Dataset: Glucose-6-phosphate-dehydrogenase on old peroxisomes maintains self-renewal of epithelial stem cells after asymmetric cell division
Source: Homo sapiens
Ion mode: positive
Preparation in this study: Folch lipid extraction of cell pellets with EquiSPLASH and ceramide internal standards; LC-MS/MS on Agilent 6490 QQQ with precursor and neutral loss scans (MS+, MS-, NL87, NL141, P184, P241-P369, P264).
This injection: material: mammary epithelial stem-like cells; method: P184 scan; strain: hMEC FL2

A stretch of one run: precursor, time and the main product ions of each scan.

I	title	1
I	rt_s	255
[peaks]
Mz = 787.500 h = 3 / Mz = 721.700 h = 3 / Mz = 684.500 h = 3 /
Mz = 678.700 h = 3 / Mz = 676.600 h = 9 / Mz = 650.400 h = 3 /
Mz = 636.800 h = 3 / Mz = 630.800 h = 3 / Mz = 623.000 h = 3 /
Mz = 530.600 h = 28 / Mz = 529.600 h = 100 / Mz = 528.300 h = 4 /
Mz = 525.400 h = 6 / Mz = 524.400 h = 22
$$$$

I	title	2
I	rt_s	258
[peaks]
Mz = 815.700 h = 5 / Mz = 677.400 h = 6 / Mz = 676.500 h = 6 /
Mz = 650.500 h = 6 / Mz = 575.300 h = 5 / Mz = 530.600 h = 35 /
Mz = 529.600 h = 100 / Mz = 528.700 h = 12 / Mz = 528.200 h = 5 /
Mz = 526.700 h = 4 / Mz = 525.800 h = 6 / Mz = 524.600 h = 26 /
Mz = 497.300 h = 5 / Mz = 496.200 h = 4
$$$$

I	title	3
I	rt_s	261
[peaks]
Mz = 779.700 h = 3 / Mz = 762.100 h = 3 / Mz = 732.600 h = 3 /
Mz = 702.500 h = 3 / Mz = 693.400 h = 3 / Mz = 666.600 h = 3 /
Mz = 650.700 h = 3 / Mz = 531.500 h = 3 / Mz = 530.500 h = 18 /
Mz = 529.600 h = 100 / Mz = 528.700 h = 8 / Mz = 525.700 h = 6 /
Mz = 524.700 h = 18 / Mz = 520.300 h = 3
$$$$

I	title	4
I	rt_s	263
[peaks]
Mz = 786.300 h = 5 / Mz = 760.700 h = 5 / Mz = 732.400 h = 5 /
Mz = 703.600 h = 5 / Mz = 676.100 h = 4 / Mz = 650.500 h = 5 /
Mz = 638.300 h = 4 / Mz = 530.800 h = 23 / Mz = 530.400 h = 23 /
Mz = 529.400 h = 100 / Mz = 528.700 h = 15 / Mz = 527.700 h = 5 /
Mz = 525.500 h = 7 / Mz = 524.700 h = 44
$$$$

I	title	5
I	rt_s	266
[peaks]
Mz = 898.900 h = 10 / Mz = 759.000 h = 9 / Mz = 733.800 h = 9 /
Mz = 723.900 h = 11 / Mz = 650.300 h = 11 / Mz = 638.200 h = 11 /
Mz = 530.400 h = 66 / Mz = 529.600 h = 100 / Mz = 528.700 h = 26 /
Mz = 527.700 h = 16 / Mz = 525.500 h = 15 / Mz = 524.700 h = 63 /
Mz = 524.200 h = 46 / Mz = 496.400 h = 11
$$$$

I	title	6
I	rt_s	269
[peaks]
Mz = 984.800 h = 6 / Mz = 891.200 h = 7 / Mz = 793.300 h = 6 /
Mz = 789.000 h = 6 / Mz = 786.900 h = 7 / Mz = 730.700 h = 7 /
Mz = 690.900 h = 5 / Mz = 651.800 h = 6 / Mz = 650.800 h = 6 /
Mz = 531.700 h = 8 / Mz = 530.800 h = 23 / Mz = 530.400 h = 30 /
Mz = 529.700 h = 100 / Mz = 524.300 h = 23
$$$$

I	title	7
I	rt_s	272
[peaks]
Mz = 761.600 h = 5 / Mz = 653.300 h = 4 / Mz = 650.500 h = 5 /
Mz = 550.600 h = 6 / Mz = 531.700 h = 6 / Mz = 530.600 h = 11 /
Mz = 529.500 h = 100 / Mz = 528.600 h = 7 / Mz = 525.500 h = 5 /
Mz = 524.500 h = 11 / Mz = 522.100 h = 5 / Mz = 496.500 h = 4 /
Mz = 494.100 h = 5 / Mz = 434.500 h = 4
$$$$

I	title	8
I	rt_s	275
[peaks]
Mz = 788.300 h = 7 / Mz = 781.900 h = 5 / Mz = 762.500 h = 5 /
Mz = 761.600 h = 11 / Mz = 758.900 h = 7 / Mz = 636.800 h = 6 /
Mz = 636.300 h = 7 / Mz = 594.500 h = 5 / Mz = 531.700 h = 7 /
Mz = 530.500 h = 27 / Mz = 529.600 h = 100 / Mz = 528.600 h = 6 /
Mz = 526.600 h = 8 / Mz = 524.500 h = 31
$$$$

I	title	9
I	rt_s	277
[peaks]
Mz = 758.900 h = 8 / Mz = 747.000 h = 8 / Mz = 733.400 h = 7 /
Mz = 706.000 h = 8 / Mz = 680.700 h = 9 / Mz = 678.900 h = 7 /
Mz = 652.800 h = 8 / Mz = 578.800 h = 7 / Mz = 531.500 h = 7 /
Mz = 530.500 h = 49 / Mz = 529.600 h = 100 / Mz = 528.700 h = 9 /
Mz = 524.400 h = 22 / Mz = 444.400 h = 7
$$$$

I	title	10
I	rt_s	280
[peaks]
Mz = 757.300 h = 4 / Mz = 724.700 h = 6 / Mz = 704.700 h = 5 /
Mz = 678.300 h = 6 / Mz = 676.700 h = 13 / Mz = 654.400 h = 5 /
Mz = 550.200 h = 4 / Mz = 530.400 h = 10 / Mz = 529.600 h = 100 /
Mz = 528.900 h = 7 / Mz = 525.600 h = 10 / Mz = 524.500 h = 6 /
Mz = 522.800 h = 7 / Mz = 478.500 h = 5
$$$$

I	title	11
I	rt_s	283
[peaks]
Mz = 786.800 h = 7 / Mz = 760.800 h = 6 / Mz = 680.900 h = 7 /
Mz = 679.500 h = 6 / Mz = 676.700 h = 17 / Mz = 530.400 h = 27 /
Mz = 529.700 h = 100 / Mz = 525.600 h = 11 / Mz = 524.700 h = 14 /
Mz = 524.200 h = 14 / Mz = 522.600 h = 10 / Mz = 496.500 h = 7 /
Mz = 434.500 h = 7 / Mz = 413.400 h = 7
$$$$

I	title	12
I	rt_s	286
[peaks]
Mz = 763.000 h = 6 / Mz = 760.500 h = 8 / Mz = 758.600 h = 9 /
Mz = 705.600 h = 9 / Mz = 704.700 h = 7 / Mz = 682.800 h = 7 /
Mz = 681.600 h = 9 / Mz = 678.800 h = 9 / Mz = 552.300 h = 6 /
Mz = 530.400 h = 20 / Mz = 529.600 h = 100 / Mz = 524.600 h = 23 /
Mz = 524.200 h = 18 / Mz = 434.500 h = 7
$$$$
